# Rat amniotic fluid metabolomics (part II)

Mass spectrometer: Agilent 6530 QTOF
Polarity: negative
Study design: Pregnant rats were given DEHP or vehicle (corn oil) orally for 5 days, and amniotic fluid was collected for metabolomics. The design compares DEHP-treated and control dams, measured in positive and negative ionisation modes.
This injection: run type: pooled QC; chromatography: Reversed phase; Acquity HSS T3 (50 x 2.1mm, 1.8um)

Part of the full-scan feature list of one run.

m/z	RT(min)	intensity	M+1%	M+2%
952.530	24.05	1.2e3	-	-
232.924	24.05	1.1e3	-	-
180.900	24.05	1.1e3	-	-
171.947	24.05	1.0e3	-	-
874.557	24.05	4.4e3	66	24
832.525	24.05	1.7e3	-	-
405.160	24.05	1.0e3	-	-
942.541	24.05	9.7e2	-	-
489.214	24.06	3.4e3	-	-
348.947	24.06	1.8e3	-	-
864.536	24.06	9.5e2	-	-
801.554	24.06	9.4e2	-	-
221.901	24.08	9.8e2	-	-
142.925	24.08	9.8e2	-	-
812.545	24.09	1.5e3	46	-
174.869	24.09	1.3e3	-	-
189.870	24.09	1.1e3	-	-
598.505	24.09	1.0e3	-	-
588.477	24.10	2.1e3	39	-
284.267	24.10	1.4e3	-	-
918.548	24.10	1.3e3	60	-
193.857	24.10	1.3e3	-	-
762.515	24.10	1.2e3	-	-
481.330	24.10	3.6e3	41	51
880.489	24.10	2.0e3	53	-
184.897	24.10	1.7e3	-	-
808.494	24.10	1.4e3	45	-
140.895	24.10	1.1e3	-	-
840.535	24.10	1.1e3	-	-
740.503	24.11	4.9e3	41	39
339.327	24.11	3.3e3	31	-
948.478	24.11	1.8e3	47	-
886.513	24.11	1.8e3	53	-
348.953	24.11	1.6e3	-	-
215.868	24.11	1.2e3	-	-
300.903	24.11	9.7e2	-	-
393.147	24.11	9.6e2	-	-
203.886	24.12	2.6e3	-	-
800.545	24.13	2.5e3	-	-
127.871	24.13	1.3e3	-	-
162.839	24.14	4.9e3	12	-
102.941	24.14	2.7e3	-	-
130.877	24.14	2.1e3	-	-
323.213	24.14	1.1e3	-	-
788.541	24.14	9.8e2	-	-
149.918	24.15	1.1e3	-	-
816.544	24.15	1.0e3	-	-
217.867	24.15	1.0e3	-	-
174.866	24.15	1.2e3	-	-
368.892	24.15	9.9e2	-	-
557.202	24.15	9.4e2	-	-
841.569	24.16	2.0e3	44	-
440.888	24.16	1.7e3	-	-
763.549	24.16	1.6e3	50	43
372.902	24.16	1.5e3	-	-
544.173	24.16	1.4e3	34	103
195.814	24.16	1.1e3	-	-
556.202	24.16	1.1e3	-	-
554.203	24.17	1.7e3	-	-
576.203	24.17	1.2e3	-	-
135.901	24.18	1.5e3	-	-
232.916	24.19	1.1e3	-	-
177.845	24.19	9.6e2	-	-
365.342	24.20	2.9e3	23	-
179.842	24.20	1.2e3	-	-
414.889	24.20	1.2e3	-	-
209.835	24.20	1.1e3	-	-
197.808	24.20	1.7e3	-	-
191.862	24.20	1.6e3	-	-
195.811	24.20	1.4e3	-	-
233.861	24.20	1.1e3	-	-
269.839	24.20	1.1e3	-	-
142.925	24.20	1.0e3	-	-
128.880	24.21	2.1e3	-	-
215.870	24.21	1.3e3	-	-
846.577	24.22	1.7e3	-	-
369.238	24.22	1.0e3	-	-
906.501	24.23	3.1e3	49	-
912.519	24.23	2.8e3	-	-
836.564	24.23	1.8e3	51	70
834.505	24.23	1.7e3	81	-
134.865	24.24	3.4e3	-	-
974.489	24.24	2.2e3	50	-
886.545	24.24	1.2e3	-	-
376.924	24.24	1.0e3	-	-
215.958	24.24	9.7e2	-	-
902.495	24.24	9.5e2	-	-
739.551	24.25	4.2e3	44	40
817.570	24.25	4.0e3	58	-
138.894	24.25	3.4e3	-	-
102.937	24.25	3.3e3	-	-
885.554	24.25	2.2e3	-	-
148.930	24.25	2.1e3	-	-
879.540	24.25	1.9e3	49	-
403.165	24.25	1.8e3	-	-
807.544	24.25	1.2e3	50	41
947.526	24.25	1.6e3	51	-
913.518	24.25	1.3e3	-	-
763.517	24.26	2.3e3	-	-
117.929	24.26	1.5e3	-	-
187.875	24.26	1.4e3	-	-
150.930	24.26	1.2e3	-	-
182.899	24.27	2.6e3	-	-
171.138	24.27	2.5e3	-	-
619.288	24.27	1.7e3	-	-
198.931	24.27	1.2e3	-	-
193.942	24.27	1.2e3	-	-
918.548	24.28	3.3e3	53	19
840.530	24.28	2.5e3	55	54
980.514	24.28	2.0e3	55	-
986.537	24.28	1.5e3	52	-
381.260	24.28	1.4e3	-	-
393.148	24.28	1.1e3	-	-
149.919	24.28	1.1e3	-	-
908.517	24.28	1.1e3	67	46
761.578	24.29	3.2e3	-	-
140.900	24.29	1.4e3	-	-
479.186	24.29	9.6e2	-	-
761.582	24.30	3.5e3	-	-
131.047	24.30	1.8e3	-	-
554.201	24.30	1.5e3	-	-
174.868	24.30	1.2e3	-	-
544.172	24.30	1.2e3	40	97
233.860	24.30	1.1e3	-	-
327.182	24.30	1.0e3	-	-
195.812	24.30	1.3e3	-	-
232.919	24.30	1.2e3	-	-
363.947	24.31	1.2e3	-	-
221.902	24.31	1.2e3	-	-
215.868	24.31	1.1e3	-	-
165.896	24.32	1.5e3	-	-
193.944	24.32	9.7e2	-	-
269.247	24.32	9.6e2	-	-
428.188	24.33	3.4e3	-	-
806.496	24.33	1.3e3	-	-
353.343	24.33	9.8e2	-	-
962.534	24.34	4.5e3	57	22
884.519	24.35	3.0e3	66	55
952.506	24.35	1.5e3	51	64
946.490	24.35	1.4e3	57	47
400.158	24.35	1.2e3	36	-
746.510	24.35	1.1e3	-	-
215.957	24.35	1.1e3	-	-
221.942	24.35	1.0e3	-	-
231.931	24.36	2.8e3	-	-
159.979	24.36	1.2e3	-	-
219.952	24.36	1.1e3	-	-
714.507	24.37	2.0e3	40	-
668.456	24.38	4.7e3	51	19
321.219	24.38	1.3e3	-	-
661.370	24.38	1.2e3	45	-
858.538	24.38	1.1e3	69	-
194.925	24.39	2.2e3	-	-
788.526	24.39	1.7e3	61	-
840.580	24.39	1.3e3	65	29
171.947	24.39	1.1e3	-	-
173.958	24.40	4.8e3	-	-
932.518	24.40	4.3e3	46	20
938.536	24.40	3.3e3	57	27
849.613	24.40	2.7e3	-	-
256.236	24.40	2.1e3	-	-
456.219	24.40	1.8e3	-	-
876.576	24.40	1.8e3	-	-
850.604	24.40	1.7e3	-	-
227.201	24.40	2.8e3	-	-
429.190	24.40	1.3e3	-	-
888.506	24.40	1.3e3	61	-
922.496	24.40	1.1e3	54	63
362.945	24.41	3.3e3	-	-
203.972	24.41	3.1e3	-	-
860.524	24.41	2.1e3	62	52
193.941	24.41	1.2e3	-	-
990.484	24.41	1.2e3	49	60
928.506	24.41	1.1e3	-	-
871.549	24.42	4.4e3	-	-
207.924	24.42	2.8e3	-	-
209.921	24.42	1.2e3	-	-
344.094	24.42	1.0e3	-	-
189.871	24.42	9.6e2	-	-
184.897	24.43	1.8e3	-	-
207.836	24.44	4.3e3	-	-
125.874	24.44	1.6e3	-	-
353.342	24.44	1.3e3	-	-
215.871	24.45	1.2e3	-	-
279.869	24.45	9.6e2	-	-
205.840	24.45	4.3e3	-	-
201.889	24.45	3.8e3	-	-
352.917	24.45	2.0e3	25	36
348.946	24.45	1.4e3	-	-
175.958	24.45	1.0e3	-	-
832.510	24.46	2.1e3	40	-
191.863	24.46	1.7e3	-	-
209.834	24.46	1.3e3	-	-
838.590	24.46	1.2e3	57	-
269.839	24.46	1.2e3	-	-
149.918	24.46	1.1e3	-	-
187.874	24.46	1.0e3	-	-
271.835	24.46	1.0e3	-	-
912.523	24.46	9.5e2	-	-
920.562	24.47	3.3e3	58	23
842.547	24.47	2.9e3	56	48
179.841	24.47	1.2e3	-	-
233.860	24.47	1.2e3	-	-
323.216	24.47	1.1e3	-	-
138.895	24.48	3.2e3	-	-
982.527	24.48	1.5e3	66	-
988.546	24.48	1.3e3	75	-
910.532	24.48	1.0e3	-	-
140.897	24.48	1.0e3	-	-
199.805	24.48	9.9e2	-	-
269.842	24.48	9.8e2	-	-
338.907	24.48	9.3e2	-	-
195.814	24.49	1.5e3	-	-
193.857	24.49	1.4e3	-	-
215.868	24.49	1.3e3	-	-
197.808	24.50	1.7e3	-	-
790.560	24.50	2.1e3	49	-
740.522	24.50	1.6e3	52	21
232.920	24.50	1.4e3	-	-
198.931	24.50	1.1e3	-	-
590.219	24.51	4.1e3	40	92
596.292	24.51	2.6e3	44	45
600.244	24.52	4.7e3	-	-
602.242	24.52	3.4e3	30	18
586.265	24.52	3.4e3	34	77
381.260	24.52	1.5e3	-	-
594.214	24.52	1.3e3	-	-
226.976	24.52	1.3e3	-	-
814.501	24.53	4.3e3	52	-
102.953	24.53	2.4e3	-	-
944.461	24.53	1.9e3	58	18
519.406	24.53	1.7e3	-	-
882.488	24.53	1.6e3	53	-
816.521	24.53	9.5e2	-	-
473.400	24.54	5.2e3	44	-
876.482	24.54	1.8e3	67	-
148.930	24.54	1.6e3	-	-
440.888	24.54	1.5e3	-	-
369.238	24.55	1.2e3	-	-
958.534	24.55	9.7e2	-	-
508.877	24.55	9.5e2	-	-
905.558	24.58	2.7e3	-	-
911.573	24.58	1.9e3	73	-
973.543	24.58	1.9e3	63	-
964.542	24.58	1.0e3	-	-
598.497	24.59	2.1e3	45	43
833.555	24.59	1.6e3	64	44
788.975	24.60	3.7e3	-	-
830.582	24.60	1.4e3	43	-
355.159	24.60	1.3e3	-	-
861.545	24.60	1.2e3	-	-
170.870	24.60	4.2e3	-	-
172.869	24.60	3.2e3	-	-
215.033	24.60	2.3e3	-	-
142.929	24.60	2.2e3	-	-
165.895	24.60	2.0e3	-	-
953.702	24.60	1.7e3	-	-
221.945	24.60	1.6e3	-	-
180.899	24.60	1.6e3	-	-
879.679	24.60	1.6e3	70	53
905.685	24.60	1.5e3	-	-
502.272	24.60	1.4e3	-	-
512.282	24.60	1.4e3	-	-
885.551	24.60	1.3e3	-	-
386.237	24.60	1.2e3	-	-
179.055	24.60	1.1e3	-	-
533.271	24.60	1.1e3	-	-
608.198	24.60	1.0e3	38	-
774.609	24.61	4.7e3	-	-
495.316	24.61	4.2e3	31	-
921.694	24.61	4.2e3	61	51
434.237	24.61	3.2e3	31	-
929.697	24.61	3.0e3	67	-
500.296	24.61	2.7e3	-	-
931.714	24.61	2.7e3	57	-
520.246	24.61	2.0e3	44	52
126.882	24.61	1.9e3	-	-
367.217	24.61	1.9e3	-	-
562.294	24.61	1.9e3	52	-
501.292	24.61	1.8e3	-	-
838.595	24.61	1.7e3	65	-
528.269	24.61	1.6e3	-	-
410.238	24.61	1.6e3	-	-
169.834	24.61	1.5e3	-	-
927.684	24.61	1.5e3	67	-
903.678	24.61	1.4e3	-	-
393.170	24.61	1.4e3	-	-
169.867	24.61	1.4e3	-	-
484.280	24.61	1.3e3	-	-
529.281	24.61	1.3e3	-	-
842.565	24.61	1.2e3	-	-
137.896	24.61	1.2e3	-	-
155.866	24.61	1.2e3	-	-
307.194	24.61	1.0e3	-	-
955.708	24.61	9.9e2	-	-
820.543	24.61	9.8e2	52	-
167.836	24.61	9.8e2	-	-
860.551	24.61	9.6e2	-	-
790.508	24.62	4.5e3	-	-
211.918	24.62	3.3e3	-	-
670.472	24.62	3.2e3	52	21
164.836	24.62	2.1e3	-	-
920.460	24.62	1.5e3	-	-
411.239	24.62	1.3e3	-	-
179.899	24.62	1.2e3	-	-
858.498	24.62	1.2e3	-	-
171.869	24.62	1.0e3	-	-
878.569	24.62	9.9e2	-	-
542.240	24.63	3.8e3	31	72
550.189	24.63	3.7e3	40	-
560.217	24.63	2.6e3	43	-
762.566	24.63	1.1e3	-	-
213.913	24.63	1.0e3	-	-
550.185	24.64	4.2e3	35	-
808.608	24.64	2.7e3	53	-
606.202	24.64	1.3e3	-	-
620.221	24.65	1.1e3	-	-
841.559	24.65	1.1e3	-	-
851.629	24.67	2.2e3	-	-
967.004	24.67	1.5e3	-	-
966.485	24.67	1.4e3	58	-
864.510	24.67	1.3e3	-	-
149.994	24.67	9.9e2	-	-
914.535	24.68	4.3e3	55	23
837.548	24.68	1.5e3	-	-
698.912	24.68	1.3e3	-	-
698.514	24.68	1.1e3	40	-
171.943	24.68	1.0e3	-	-
180.901	24.68	9.8e2	-	-
321.221	24.68	9.6e2	-	-
982.524	24.69	1.7e3	56	32
904.516	24.69	1.5e3	-	-
838.526	24.69	1.4e3	49	-
898.498	24.69	1.3e3	55	47
456.216	24.69	1.3e3	-	-
976.505	24.70	3.4e3	68	-
586.498	24.70	1.4e3	50	48
596.526	24.70	1.0e3	-	-
232.918	24.70	1.1e3	-	-
256.236	24.71	2.2e3	-	-
456.220	24.72	1.3e3	-	-
271.837	24.72	9.7e2	-	-
209.920	24.73	1.2e3	-	-
369.240	24.73	1.1e3	-	-
886.537	24.74	9.5e2	49	51
138.895	24.75	3.2e3	-	-
816.524	24.75	2.6e3	53	-
896.556	24.75	1.4e3	45	-
946.480	24.75	1.1e3	41	-
207.923	24.75	2.6e3	-	-
194.925	24.75	1.7e3	-	-
818.544	24.75	1.2e3	39	-
880.568	24.75	1.2e3	60	-
393.150	24.75	1.1e3	-	-
187.874	24.75	1.1e3	-	-
885.541	24.75	9.9e2	-	-
271.832	24.75	9.4e2	-	-
812.581	24.76	4.9e3	46	17
195.811	24.76	1.5e3	-	-
201.889	24.77	3.5e3	-	-
362.945	24.77	2.9e3	-	-
381.258	24.77	1.2e3	-	-
323.219	24.77	9.7e2	-	-
159.976	24.78	1.5e3	-	-
801.613	24.78	1.4e3	-	-
215.870	24.78	1.4e3	-	-
788.579	24.78	1.1e3	62	-
344.093	24.79	1.1e3	-	-
428.187	24.80	3.1e3	39	-
148.933	24.80	1.8e3	-	-
716.523	24.80	3.3e3	47	17
456.218	24.80	2.0e3	33	-
171.947	24.80	1.3e3	-	-
219.955	24.80	1.2e3	-	-
940.552	24.81	5.1e3	49	20
379.268	24.81	2.8e3	-	-
924.511	24.81	1.4e3	51	60
862.538	24.82	3.6e3	50	46
992.495	24.82	1.6e3	51	43
540.314	24.82	1.5e3	49	-
766.538	24.82	1.5e3	37	-
724.529	24.82	1.2e3	60	-
890.522	24.83	1.9e3	60	33
930.525	24.83	1.7e3	62	44
85.947	24.83	9.5e2	-	-
400.159	24.84	1.3e3	30	-
113.988	24.84	1.1e3	-	-
227.201	24.85	2.8e3	-	-
393.157	24.85	1.0e3	-	-
180.902	24.85	1.0e3	-	-
175.959	24.85	9.5e2	-	-
159.980	24.85	1.4e3	-	-
232.923	24.85	1.1e3	-	-
363.946	24.86	9.4e2	-	-
778.600	24.87	3.2e3	33	-
207.924	24.87	2.9e3	-	-
403.164	24.87	1.7e3	34	-
348.947	24.87	1.6e3	30	-
193.942	24.87	1.1e3	-	-
777.614	24.88	4.9e3	-	-
